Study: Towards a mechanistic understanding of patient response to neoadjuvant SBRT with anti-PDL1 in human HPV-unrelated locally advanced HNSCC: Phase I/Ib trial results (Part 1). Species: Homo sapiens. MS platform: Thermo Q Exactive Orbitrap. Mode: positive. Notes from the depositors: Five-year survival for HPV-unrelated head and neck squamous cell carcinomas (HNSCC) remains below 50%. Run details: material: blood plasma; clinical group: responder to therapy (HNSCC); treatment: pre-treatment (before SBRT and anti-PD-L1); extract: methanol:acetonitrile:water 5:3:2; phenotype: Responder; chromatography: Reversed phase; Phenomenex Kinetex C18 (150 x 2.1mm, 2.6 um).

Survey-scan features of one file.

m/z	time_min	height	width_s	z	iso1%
129.091	1.64	2.2e4	7	-	-
762.180	1.64	2.1e4	2	-	-
171.993	1.65	1.4e5	14	-	-
702.213	1.65	9.2e4	58	-	-
698.728	1.65	9.1e4	10	-	-
114.972	1.65	6.0e4	30	-	-
121.040	1.65	3.7e4	7	-	-
539.146	1.65	3.1e4	15	-	-
193.122	1.65	2.9e4	4	-	-
69.034	1.65	2.6e4	4	-	-
224.128	1.65	2.6e4	8	-	-
73.029	1.65	2.1e4	5	-	-
391.284	1.66	5.0e4	10	-	-
739.756	1.66	4.0e4	10	-	-
374.098	1.66	3.2e4	19	-	-
172.206	1.66	3.2e4	8	-	-
174.112	1.66	2.8e4	3	-	-
682.750	1.66	2.8e4	8	-	-
121.101	1.66	2.7e4	5	-	-
194.118	1.67	1.3e5	2	-	-
111.985	1.67	4.0e4	32	-	-
235.071	1.67	3.7e4	11	-	-
138.066	1.67	3.3e4	6	-	-
180.102	1.67	2.1e4	2	-	-
126.066	1.67	2.0e4	2	-	-
109.522	1.67	3.2e4	3	-	-
213.148	1.67	3.1e4	7	-	-
170.117	1.67	2.9e4	3	-	-
669.702	1.67	2.9e4	4	-	-
731.703	1.68	7.0e4	8	-	-
129.102	1.68	5.3e4	2	-	-
364.370	1.68	4.6e4	9	-	-
182.058	1.68	3.2e4	6	-	-
187.133	1.68	3.1e4	38	-	-
210.112	1.68	2.9e4	2	-	-
281.247	1.68	2.5e4	3	-	-
128.062	1.68	2.4e4	3	-	-
181.072	1.69	2.0e5	3	-	-
447.117	1.69	4.6e4	15	-	-
164.071	1.69	2.7e4	10	-	-
117.091	1.70	5.4e4	17	-	-
209.153	1.70	3.7e4	6	-	-
144.138	1.70	3.3e4	4	-	-
150.027	1.70	2.3e4	3	-	-
539.867	1.70	1.8e5	1	-	-
359.903	1.70	1.6e5	6	2	36
243.099	1.70	1.5e5	2	-	-
388.405	1.70	1.4e5	3	-	-
625.761	1.70	9.0e4	2	-	-
232.154	1.70	8.9e4	2	-	-
522.839	1.70	7.1e4	1	-	-
233.138	1.70	5.5e4	22	-	-
670.813	1.70	4.9e4	2	-	-
312.426	1.70	3.1e4	3	-	-
699.863	1.70	2.9e4	4	-	-
594.156	1.70	2.8e4	11	-	-
166.086	1.71	1.5e5	4	-	-
368.393	1.71	1.3e5	4	-	-
687.865	1.71	1.2e5	2	-	-
146.117	1.71	1.2e5	3	-	-
120.081	1.71	9.1e4	2	-	-
596.765	1.71	7.6e4	1	-	-
192.053	1.71	7.0e4	1	-	-
155.800	1.71	6.9e4	1	-	-
689.806	1.71	6.1e4	3	-	-
759.697	1.71	5.7e4	7	-	-
444.857	1.71	5.6e4	2	-	-
632.223	1.71	5.0e4	2	-	-
122.060	1.71	4.9e4	5	-	-
264.090	1.71	3.8e4	4	-	-
388.907	1.71	3.1e4	2	-	-
211.169	1.71	3.0e4	39	-	-
130.123	1.71	2.9e4	5	-	-
83.040	1.71	2.6e4	4	-	-
204.434	1.71	2.6e4	2	-	-
674.833	1.72	3.4e5	2	1	19
673.812	1.72	3.3e5	2	1	70
633.752	1.72	3.0e5	3	-	-
646.800	1.72	1.9e5	2	-	-
629.195	1.72	1.9e5	51	-	-
401.994	1.72	1.7e5	2	-	-
630.193	1.72	1.5e5	57	-	-
356.384	1.72	1.4e5	8	-	-
640.799	1.72	1.4e5	3	-	-
622.994	1.72	1.4e5	3	-	-
641.738	1.72	1.3e5	2	-	-
237.087	1.72	1.2e5	3	-	-
464.131	1.72	1.1e5	14	-	-
677.782	1.72	9.5e4	2	-	-
403.852	1.72	9.4e4	2	-	-
317.951	1.72	9.2e4	2	-	-
623.408	1.72	8.7e4	2	-	-
940.631	1.72	8.0e4	2	-	-
712.752	1.72	7.9e4	3	-	-
631.369	1.72	7.8e4	1	-	-
126.091	1.72	7.2e4	2	-	-
673.847	1.72	6.1e4	3	-	-
684.200	1.72	6.1e4	2	-	-
174.128	1.72	6.0e4	4	-	-
667.175	1.72	5.7e4	3	-	-
520.138	1.72	5.4e4	3	-	-
85.065	1.72	5.1e4	4	-	-
156.065	1.72	4.9e4	52	-	-
642.236	1.72	4.7e4	3	-	-
69.560	1.72	4.7e4	2	-	-
95.061	1.72	4.5e4	4	-	-
268.978	1.72	4.3e4	10	-	-
198.992	1.72	4.3e4	15	-	-
445.861	1.72	3.7e4	2	-	-
612.162	1.72	3.5e4	41	-	-
139.087	1.72	3.5e4	35	-	-
198.112	1.72	2.8e4	2	-	-
373.080	1.72	2.6e4	2	-	-
147.065	1.72	3.0e5	2	-	-
640.772	1.72	1.0e5	2	-	-
623.019	1.72	1.0e5	2	-	-
634.251	1.72	8.1e4	2	-	-
376.897	1.72	4.6e4	5	-	-
167.081	1.72	3.5e4	21	-	-
241.074	1.72	3.3e4	8	-	-
159.092	1.73	3.2e5	1	-	-
144.081	1.73	2.2e5	2	-	-
132.081	1.73	2.1e5	1	-	-
375.878	1.73	1.8e5	5	2	31
256.175	1.73	1.2e5	1	-	-
399.894	1.73	1.1e5	2	-	-
130.065	1.73	9.9e4	1	-	-
170.060	1.73	9.6e4	1	-	-
140.070	1.73	6.0e4	2	-	-
704.211	1.73	4.5e4	3	-	-
287.149	1.73	4.2e4	55	-	-
730.743	1.73	3.7e4	8	-	-
178.134	1.73	3.2e5	1	-	-
628.194	1.73	3.2e5	58	-	-
118.065	1.73	2.4e5	2	-	-
355.069	1.73	2.2e5	15	1	24
133.086	1.73	1.3e5	2	-	-
114.055	1.73	1.3e5	4	-	-
556.173	1.73	1.3e5	57	1	36
254.196	1.73	1.2e5	1	-	-
168.065	1.73	9.8e4	4	-	-
89.060	1.73	9.3e4	4	-	-
195.113	1.73	9.2e4	1	-	-
223.117	1.73	8.0e4	1	-	-
134.036	1.73	7.4e4	1	-	-
141.066	1.73	7.3e4	2	-	-
203.091	1.73	6.8e4	2	-	-
253.128	1.73	6.7e4	1	-	-
94.547	1.73	6.6e4	4	-	-
236.149	1.73	6.3e4	6	-	-
150.128	1.73	5.0e4	3	-	-
140.011	1.73	4.6e4	4	-	-
172.097	1.73	4.5e4	12	-	-
168.123	1.73	4.4e4	6	-	-
149.071	1.73	4.4e4	8	-	-
115.964	1.73	3.9e4	2	-	-
177.112	1.73	3.8e4	1	-	-
121.101	1.73	3.8e4	3	-	-
235.133	1.73	3.5e4	53	-	-
263.149	1.73	3.5e4	6	-	-
172.169	1.73	3.0e4	6	-	-
100.076	1.74	2.9e5	5	-	-
283.175	1.74	2.9e5	2	-	-
199.988	1.74	2.7e5	18	-	-
151.096	1.74	2.7e5	69	-	-
295.129	1.74	2.6e5	1	-	-
81.521	1.74	2.6e5	4	-	-
199.096	1.74	1.9e5	2	-	-
158.118	1.74	1.7e5	2	-	-
115.076	1.74	1.7e5	4	-	-
304.175	1.74	1.5e5	48	-	-
219.123	1.74	1.5e5	24	-	-
95.086	1.74	1.1e5	2	-	-
199.029	1.74	8.7e4	4	-	-
94.546	1.74	7.8e4	4	-	-
82.066	1.74	7.8e4	5	-	-
242.982	1.74	7.6e4	2	-	-
314.180	1.74	7.6e4	2	-	-
99.081	1.74	7.6e4	4	-	-
390.111	1.74	6.8e4	5	-	-
81.071	1.74	6.4e4	2	-	-
174.112	1.74	6.2e4	3	-	-
481.157	1.74	5.7e4	3	-	-
122.097	1.74	5.6e4	4	-	-
631.192	1.74	5.5e4	45	-	-
162.998	1.74	5.2e4	24	-	-
227.983	1.74	5.1e4	11	-	-
111.985	1.74	4.5e4	1	-	-
141.051	1.74	4.4e4	2	-	-
207.032	1.74	3.6e4	7	-	-
136.112	1.74	3.4e4	3	-	-
180.102	1.74	3.2e4	3	-	-
179.128	1.74	1.1e5	2	-	-
137.987	1.74	1.1e5	12	-	-
175.079	1.74	1.1e5	2	-	-
192.105	1.74	1.1e5	1	-	-
327.201	1.74	1.0e5	1	-	-
143.107	1.74	9.0e4	2	-	-
414.053	1.74	8.4e4	2	-	-
217.107	1.74	7.9e4	3	-	-
